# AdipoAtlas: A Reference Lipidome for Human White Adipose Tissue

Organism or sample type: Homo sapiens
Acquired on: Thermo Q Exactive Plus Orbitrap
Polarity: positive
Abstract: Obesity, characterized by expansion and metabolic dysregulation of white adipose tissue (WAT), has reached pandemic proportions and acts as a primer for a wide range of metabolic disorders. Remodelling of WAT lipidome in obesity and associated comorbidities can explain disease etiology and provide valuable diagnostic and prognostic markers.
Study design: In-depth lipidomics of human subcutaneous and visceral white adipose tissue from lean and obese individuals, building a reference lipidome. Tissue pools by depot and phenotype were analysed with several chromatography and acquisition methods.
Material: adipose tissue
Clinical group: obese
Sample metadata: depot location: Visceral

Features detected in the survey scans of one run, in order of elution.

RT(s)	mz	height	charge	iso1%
629	161.082	2.9e6	1	10
629	179.093	2.5e6	1	8
629	175.098	1.4e6	1	11
629	177.077	8.2e5	1	12
629	214.085	7.4e5	-	-
629	188.093	6.6e5	-	-
629	200.093	6.5e5	-	-
629	160.074	6.1e5	-	-
629	170.027	5.3e5	-	-
629	167.093	1.3e6	-	-
630	151.098	2.3e6	-	-
630	223.064	1.0e6	-	-
631	157.975	3.0e6	1	5
631	231.116	2.4e6	-	-
631	165.051	2.0e6	-	-
631	211.013	1.5e6	-	-
631	199.999	1.1e6	-	-
631	158.013	1.1e6	-	-
631	175.985	8.1e5	-	-
631	694.422	6.7e5	-	-
631	155.129	5.4e5	-	-
633	161.082	2.4e6	-	-
634	151.098	2.4e6	-	-
634	165.114	1.4e6	-	-
635	177.077	7.6e5	-	-
636	165.051	2.0e6	1	13
636	211.013	1.4e6	-	-
636	167.129	9.1e5	-	-
636	192.125	9.1e5	1	10
636	218.139	9.1e5	1	9
636	716.435	7.8e5	2	61
636	672.409	7.4e5	2	68
636	155.129	6.0e5	1	12
636	152.118	5.6e5	1	10
636	222.055	5.2e5	-	-
636	153.114	2.5e6	1	7
636	199.039	7.6e5	-	-
636	169.109	6.8e5	-	-
636	158.093	6.7e5	-	-
636	194.140	5.5e5	1	11
639	161.082	2.8e6	-	-
639	165.077	2.7e6	1	9
639	179.093	2.5e6	-	-
639	151.098	2.1e6	-	-
639	152.082	1.4e6	-	-
639	175.098	1.4e6	-	-
639	177.077	8.8e5	1	8
639	164.101	8.1e5	-	-
639	188.093	7.6e5	-	-
639	223.064	7.0e5	1	7
639	200.093	6.8e5	-	-
639	176.093	6.5e5	-	-
641	716.435	8.3e5	2	75
641	222.055	4.9e5	-	-
642	151.098	1.9e6	-	-
642	175.098	1.3e6	-	-
642	164.101	8.2e5	-	-
642	214.085	7.5e5	-	-
642	200.093	5.4e5	-	-
643	200.997	2.4e6	1	8
643	211.013	1.6e6	-	-
643	159.970	1.1e6	1	5
643	199.999	1.1e6	-	-
643	158.013	9.2e5	-	-
643	175.985	6.9e5	-	-
643	158.973	6.6e5	-	-
643	180.979	5.9e5	-	-
645	161.082	2.9e6	-	-
645	165.077	2.9e6	-	-
645	152.082	1.6e6	-	-
645	202.109	9.0e5	-	-
645	177.077	7.1e5	-	-
645	159.030	5.9e5	-	-
645	160.074	5.7e5	-	-
645	151.098	2.4e6	-	-
645	165.114	1.3e6	-	-
647	160.074	6.2e5	-	-
647	716.435	8.7e5	2	62
650	165.077	3.2e6	-	-
650	161.082	3.1e6	1	8
650	179.093	2.6e6	-	-
650	175.098	1.5e6	1	10
650	152.082	1.4e6	-	-
650	202.109	1.1e6	-	-
650	223.064	1.0e6	1	8
650	164.101	1.0e6	-	-
650	177.077	8.0e5	1	12
650	200.093	7.1e5	-	-
650	156.077	6.8e5	-	-
650	188.093	6.5e5	-	-
650	189.114	5.2e5	1	14
650	163.062	5.0e5	-	-
650	173.082	4.9e5	-	-
650	151.098	2.4e6	-	-
650	167.093	1.3e6	-	-
651	153.114	3.0e6	-	-
651	716.435	8.8e5	2	74
651	158.093	8.4e5	-	-
651	738.448	6.7e5	2	65
651	194.140	6.1e5	-	-
651	158.973	5.4e5	-	-
651	672.409	5.4e5	2	70
651	222.005	5.1e5	-	-
653	200.997	2.6e6	-	-
653	157.975	2.6e6	-	-
653	159.970	1.1e6	-	-
653	158.013	9.8e5	-	-
653	175.985	7.1e5	-	-
653	180.979	5.5e5	-	-
654	165.077	2.4e6	-	-
654	161.082	2.2e6	-	-
654	175.098	9.8e5	-	-
655	223.064	8.6e5	-	-
656	151.098	2.2e6	-	-
658	165.051	2.2e6	1	7
658	199.999	1.1e6	-	-
658	194.140	4.9e5	-	-
659	151.098	1.9e6	-	-
661	165.077	3.1e6	-	-
661	161.082	2.8e6	-	-
661	179.093	2.5e6	-	-
661	175.098	1.4e6	-	-
661	223.064	1.0e6	-	-
661	177.077	8.7e5	-	-
662	165.051	2.0e6	-	-
662	192.125	7.7e5	-	-
662	169.109	5.8e5	-	-
662	155.129	5.4e5	-	-
663	151.098	2.1e6	-	-
663	152.118	5.1e5	1	11
663	152.082	1.3e6	-	-
663	202.109	9.0e5	-	-
663	188.093	6.5e5	-	-
663	200.093	5.2e5	1	14
664	153.114	2.3e6	1	8
664	165.114	1.2e6	-	-
664	167.129	8.2e5	-	-
666	157.975	2.7e6	-	-
666	200.997	2.4e6	-	-
666	159.970	1.0e6	-	-
666	175.985	7.1e5	-	-
666	158.973	6.6e5	-	-
666	207.142	6.7e5	1	10
666	694.422	5.2e5	-	-
667	151.098	1.7e6	-	-
667	161.082	2.5e6	-	-
667	165.077	2.4e6	1	7
667	179.093	2.1e6	1	7
667	152.082	1.3e6	1	7
667	175.098	1.1e6	-	-
667	202.109	8.6e5	-	-
667	223.064	6.6e5	-	-
667	177.077	6.5e5	-	-
667	164.101	5.8e5	-	-
667	188.093	5.6e5	-	-
667	200.093	5.3e5	-	-
667	160.074	4.9e5	-	-
668	194.118	1.8e6	-	-
668	694.422	7.1e5	-	-
668	738.448	6.3e5	-	-
668	222.055	5.7e5	-	-
668	222.005	4.9e5	-	-
670	151.098	2.0e6	-	-
670	157.975	2.7e6	-	-
670	165.051	2.5e6	-	-
670	211.013	1.7e6	-	-
670	199.999	1.3e6	-	-
670	158.013	9.9e5	-	-
670	199.039	9.1e5	-	-
673	159.970	1.2e6	-	-
674	223.064	8.1e5	1	8
674	165.077	2.4e6	-	-
674	161.082	2.1e6	-	-
674	179.093	1.9e6	-	-
674	214.086	9.1e5	-	-
676	200.997	2.3e6	-	-
676	165.051	2.1e6	1	7
676	153.114	2.0e6	1	8
676	199.999	1.1e6	-	-
676	165.114	1.1e6	-	-
676	199.039	7.7e5	-	-
676	192.125	6.5e5	-	-
676	167.129	6.3e5	-	-
676	169.109	5.5e5	-	-
676	155.129	5.5e5	-	-
676	194.118	5.2e5	-	-
678	157.975	3.1e6	-	-
678	211.013	1.9e6	-	-
678	175.985	8.5e5	-	-
678	158.973	8.0e5	-	-
678	193.986	6.0e5	-	-
679	222.055	5.4e5	-	-
679	152.082	1.1e6	1	11
679	175.098	1.0e6	-	-
679	200.093	4.9e5	1	12
680	161.082	2.3e6	1	9
680	165.077	2.2e6	1	9
680	179.093	1.9e6	1	9
680	167.093	1.1e6	-	-
680	202.109	8.1e5	1	11
680	223.064	7.2e5	-	-
680	177.077	6.6e5	-	-
682	165.077	1.5e6	-	-
683	175.098	7.1e5	-	-
685	200.997	2.7e6	1	4
685	231.116	2.5e6	-	-
685	165.051	2.1e6	1	6
685	153.114	1.5e6	-	-
685	158.013	1.3e6	1	5
685	180.979	6.1e5	-	-
686	152.082	1.0e6	-	-
688	214.085	5.6e5	-	-
690	165.077	2.1e6	-	-
690	152.082	1.1e6	-	-
690	175.098	9.6e5	-	-
691	161.082	2.1e6	-	-
691	179.093	1.7e6	-	-
691	202.109	6.8e5	-	-
691	177.077	5.9e5	1	8
691	188.093	5.2e5	-	-
692	175.098	9.2e5	-	-
692	214.095	5.2e5	-	-
693	211.013	2.3e6	-	-
693	159.970	1.5e6	-	-
693	158.013	1.1e6	1	4
693	175.985	9.7e5	1	5
694	157.975	3.4e6	-	-
694	158.973	8.2e5	-	-
694	193.986	6.5e5	-	-
694	158.154	5.0e5	-	-
695	151.098	1.9e6	-	-
695	200.997	2.9e6	1	7
695	153.114	2.0e6	1	9
695	199.999	1.2e6	1	7
695	167.129	7.2e5	-	-
695	192.125	7.1e5	1	10
695	169.109	5.7e5	-	-
695	155.129	4.9e5	-	-
698	179.093	1.7e6	-	-
700	211.013	2.0e6	-	-
700	165.051	1.6e6	1	13
700	199.999	1.0e6	-	-
700	159.970	9.0e5	-	-
700	158.973	6.2e5	-	-
700	157.975	2.2e6	-	-
703	162.113	5.3e5	-	-
704	175.098	1.9e6	-	-
704	176.093	9.8e5	-	-
706	155.974	1.4e6	-	-
706	197.001	1.2e6	-	-
706	202.109	1.5e6	-	-
707	160.074	1.0e6	-	-
708	167.129	2.7e6	-	-
708	220.119	9.3e5	-	-
708	170.093	6.8e5	-	-
708	207.124	6.1e5	-	-
708	195.088	6.1e5	-	-
708	192.088	5.8e5	-	-
708	247.130	5.2e5	-	-
709	157.975	2.7e6	-	-
709	158.013	1.1e6	-	-
709	159.970	1.1e6	-	-
709	175.985	6.4e5	-	-
709	211.013	1.6e6	-	-
709	165.051	6.5e5	-	-
709	158.973	5.1e5	-	-
710	181.029	1.9e6	-	-
710	199.999	9.7e5	-	-
710	186.996	9.3e5	-	-
710	202.975	7.7e5	-	-
710	268.999	6.9e5	-	-
710	164.921	1.7e6	-	-
710	162.113	1.4e6	-	-
710	180.895	8.7e5	-	-
711	178.109	3.6e6	1	7
711	158.093	3.3e6	-	-
711	217.120	2.7e6	-	-
711	194.140	2.3e6	1	10
711	180.124	2.2e6	-	-
711	206.140	2.2e6	1	8
711	183.124	1.6e6	-	-
711	208.119	1.6e6	-	-
711	219.135	1.5e6	-	-
711	233.151	1.3e6	-	-
711	155.093	1.3e6	-	-
711	156.113	1.2e6	-	-
711	183.088	1.2e6	1	9
711	218.140	1.0e6	-	-
711	194.104	1.0e6	-	-
711	171.124	8.6e5	-	-
711	185.103	8.5e5	-	-
711	210.135	8.2e5	-	-
711	184.108	7.8e5	-	-
711	196.156	7.6e5	-	-
711	154.134	7.6e5	-	-
711	197.103	7.6e5	-	-
711	205.120	7.5e5	-	-
711	196.119	6.6e5	-	-
711	235.167	6.3e5	-	-
711	211.119	5.8e5	-	-
711	258.146	5.5e5	-	-
711	225.135	5.4e5	-	-
711	233.115	5.1e5	-	-
711	234.135	5.1e5	-	-
711	180.088	4.9e5	-	-
712	197.001	5.3e5	-	-
713	162.090	6.8e5	-	-
714	155.129	2.6e6	1	7
714	179.129	2.5e6	1	11
714	202.109	2.3e6	-	-
714	231.135	1.4e6	-	-
714	181.145	1.4e6	-	-
714	169.145	1.2e6	-	-
714	156.077	1.1e6	-	-
714	195.124	1.1e6	-	-
714	208.156	9.8e5	-	-
714	154.117	9.2e5	-	-
714	222.135	9.1e5	-	-
714	220.156	9.1e5	-	-
714	245.151	8.8e5	-	-
714	193.145	8.7e5	-	-
714	221.151	7.8e5	-	-
714	166.134	7.3e5	-	-
714	224.114	7.0e5	-	-
714	247.167	6.6e5	-	-
714	197.140	5.4e5	-	-
714	180.113	5.3e5	-	-
714	172.108	5.1e5	-	-
714	182.140	5.0e5	-	-
714	152.093	4.9e5	-	-
717	200.093	1.6e6	-	-
718	160.074	1.2e6	-	-
718	159.030	9.0e5	-	-
719	181.029	9.9e5	-	-
719	164.921	1.5e6	-	-
719	202.975	7.7e5	-	-
719	180.895	6.8e5	-	-
719	186.996	5.8e5	-	-
719	268.999	5.0e5	-	-
720	169.108	2.9e6	-	-
720	167.129	2.7e6	1	9
720	152.118	1.5e6	-	-
720	155.129	1.5e6	-	-
720	206.140	1.4e6	-	-
720	194.140	1.4e6	-	-
720	208.119	1.0e6	-	-
720	183.124	1.0e6	-	-
720	191.129	9.3e5	-	-
720	233.151	9.2e5	1	11
720	181.145	7.6e5	-	-
720	208.156	7.2e5	-	-
720	156.113	7.1e5	-	-
720	169.145	7.1e5	-	-
720	195.124	6.9e5	-	-
720	154.134	5.9e5	-	-
720	154.117	5.5e5	-	-
720	171.124	5.4e5	-	-
720	245.151	5.4e5	-	-
720	220.156	5.3e5	-	-
720	221.151	5.1e5	-	-
722	250.051	7.2e5	-	-
722	214.095	7.0e5	-	-
722	160.074	1.3e6	-	-
722	170.027	7.0e5	-	-
724	199.999	5.7e5	-	-
725	200.997	1.8e6	-	-
725	157.975	1.2e6	-	-
725	250.051	6.6e5	-	-
726	202.109	2.4e6	-	-
726	159.067	1.3e6	-	-
726	216.124	1.3e6	-	-
726	162.103	1.1e6	-	-
726	162.090	9.1e5	-	-
726	218.140	8.4e5	1	13
726	222.135	5.0e5	-	-
727	214.084	8.6e5	-	-
729	162.090	8.9e5	-	-
730	159.067	1.2e6	-	-
732	169.108	3.2e6	-	-
732	220.156	6.2e5	-	-
732	222.135	5.5e5	-	-
733	152.082	2.8e6	-	-
733	169.145	7.7e5	-	-
734	200.997	1.4e6	-	-
734	199.999	5.0e5	-	-
737	202.109	2.8e6	-	-
737	167.093	2.6e6	-	-
737	181.145	1.0e6	-	-
737	220.156	6.3e5	-	-
737	193.145	6.3e5	-	-
737	225.135	5.9e5	-	-
737	197.140	4.9e5	-	-
738	164.921	8.3e5	-	-
738	250.051	6.7e5	-	-
738	162.113	5.0e5	-	-
739	160.074	1.6e6	-	-
739	223.064	1.3e6	-	-
740	162.090	9.8e5	-	-
740	174.090	5.1e5	-	-
744	155.974	7.2e5	-	-
